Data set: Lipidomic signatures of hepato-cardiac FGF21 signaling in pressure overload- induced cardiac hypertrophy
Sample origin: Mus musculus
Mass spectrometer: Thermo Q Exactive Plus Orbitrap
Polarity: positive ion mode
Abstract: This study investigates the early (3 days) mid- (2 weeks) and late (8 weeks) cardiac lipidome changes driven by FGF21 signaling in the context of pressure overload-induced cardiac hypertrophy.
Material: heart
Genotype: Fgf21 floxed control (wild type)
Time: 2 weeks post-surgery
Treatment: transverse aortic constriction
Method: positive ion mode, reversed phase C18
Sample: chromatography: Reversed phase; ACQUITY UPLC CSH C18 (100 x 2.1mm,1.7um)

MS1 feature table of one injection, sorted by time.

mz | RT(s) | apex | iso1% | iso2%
584.473 | 788 | 1.1e5 | - | -
600.468 | 788 | 9.9e4 | - | -
658.510 | 788 | 8.3e4 | - | -
748.543 | 788 | 7.8e4 | - | -
652.671 | 790 | 2.1e6 | 38 | 11
806.570 | 790 | 1.5e6 | 61 | -
565.566 | 790 | 1.5e6 | 36 | 7
762.601 | 790 | 1.4e6 | 44 | 10
864.646 | 790 | 1.4e6 | 56 | -
759.638 | 790 | 1.3e6 | 40 | -
666.687 | 790 | 1.2e6 | 45 | 8
825.683 | 790 | 1.2e6 | 63 | -
742.575 | 790 | 5.9e5 | 49 | -
756.626 | 790 | 3.4e5 | 46 | -
735.573 | 790 | 3.3e5 | - | -
482.404 | 790 | 3.2e5 | 24 | -
438.378 | 790 | 2.5e5 | 29 | -
526.431 | 790 | 2.5e5 | 28 | -
720.590 | 790 | 2.5e5 | 34 | -
812.671 | 790 | 2.4e5 | - | -
874.648 | 790 | 2.3e5 | 56 | -
768.591 | 790 | 2.0e5 | - | -
794.607 | 790 | 1.4e5 | - | -
540.447 | 790 | 1.2e5 | - | -
430.316 | 790 | 9.1e4 | - | -
503.319 | 790 | 8.8e4 | - | -
529.413 | 790 | 7.7e4 | - | -
352.305 | 790 | 7.3e4 | - | -
810.599 | 792 | 1.8e6 | 44 | 15
786.601 | 792 | 1.8e6 | 52 | -
184.073 | 792 | 1.1e6 | - | -
826.571 | 792 | 1.0e6 | 54 | -
860.684 | 792 | 9.4e5 | 50 | -
758.570 | 792 | 9.1e5 | 40 | -
891.693 | 792 | 7.9e5 | - | -
782.570 | 792 | 5.2e5 | 55 | -
822.635 | 792 | 4.4e5 | 41 | -
846.669 | 792 | 4.4e5 | 43 | -
818.640 | 792 | 4.2e5 | - | -
784.586 | 792 | 2.8e5 | 44 | -
790.575 | 792 | 2.1e5 | 51 | -
452.394 | 792 | 1.9e5 | - | -
864.625 | 792 | 1.7e5 | - | -
892.652 | 792 | 1.3e5 | - | -
628.499 | 792 | 9.8e4 | - | -
179.106 | 792 | 8.8e4 | - | -
824.613 | 794 | 4.4e5 | - | -
792.554 | 794 | 3.7e5 | - | -
794.642 | 794 | 1.8e5 | - | -
496.420 | 794 | 1.7e5 | - | -
270.315 | 794 | 1.3e5 | - | -
284.331 | 794 | 1.1e5 | - | -
448.290 | 794 | 1.0e5 | - | -
408.368 | 794 | 9.5e4 | - | -
448.326 | 794 | 7.7e4 | - | -
167.154 | 796 | 1.5e6 | - | -
612.593 | 796 | 1.3e6 | 34 | -
866.663 | 796 | 8.9e5 | 62 | 14
734.569 | 796 | 6.7e5 | - | -
821.649 | 796 | 5.6e5 | 48 | 33
852.647 | 796 | 4.1e5 | 48 | -
770.604 | 796 | 2.8e5 | - | -
878.663 | 796 | 1.7e5 | - | -
487.506 | 796 | 1.5e5 | - | -
358.367 | 796 | 1.3e5 | - | -
366.248 | 796 | 1.1e5 | - | -
436.342 | 796 | 9.9e4 | - | -
832.583 | 796 | 9.6e4 | - | -
459.475 | 796 | 9.4e4 | - | -
589.566 | 796 | 8.0e4 | - | -
444.295 | 796 | 7.8e4 | - | -
430.279 | 796 | 7.3e4 | - | -
368.424 | 798 | 7.2e5 | - | -
391.283 | 798 | 4.5e5 | - | -
714.580 | 798 | 2.9e5 | - | -
830.569 | 798 | 2.1e5 | - | -
796.620 | 798 | 1.2e5 | - | -
836.543 | 798 | 1.2e5 | - | -
396.456 | 798 | 1.2e5 | - | -
416.373 | 798 | 1.1e5 | - | -
460.326 | 798 | 9.4e4 | - | -
386.253 | 798 | 9.0e4 | - | -
422.274 | 798 | 8.6e4 | - | -
458.420 | 798 | 8.4e4 | - | -
745.594 | 798 | 8.0e4 | - | -
272.185 | 798 | 7.5e4 | - | -
464.321 | 798 | 7.4e4 | - | -
588.571 | 800 | 1.8e6 | - | -
822.600 | 800 | 7.3e5 | 53 | -
770.651 | 800 | 5.3e5 | - | -
478.389 | 800 | 2.6e5 | - | -
542.566 | 800 | 2.5e5 | 57 | -
753.566 | 800 | 1.9e5 | - | -
430.388 | 800 | 1.9e5 | - | -
450.357 | 800 | 1.5e5 | - | -
492.404 | 800 | 1.3e5 | - | -
748.527 | 800 | 8.3e4 | - | -
370.258 | 800 | 7.8e4 | - | -
850.668 | 802 | 1.6e6 | 57 | -
718.611 | 802 | 1.4e6 | 46 | -
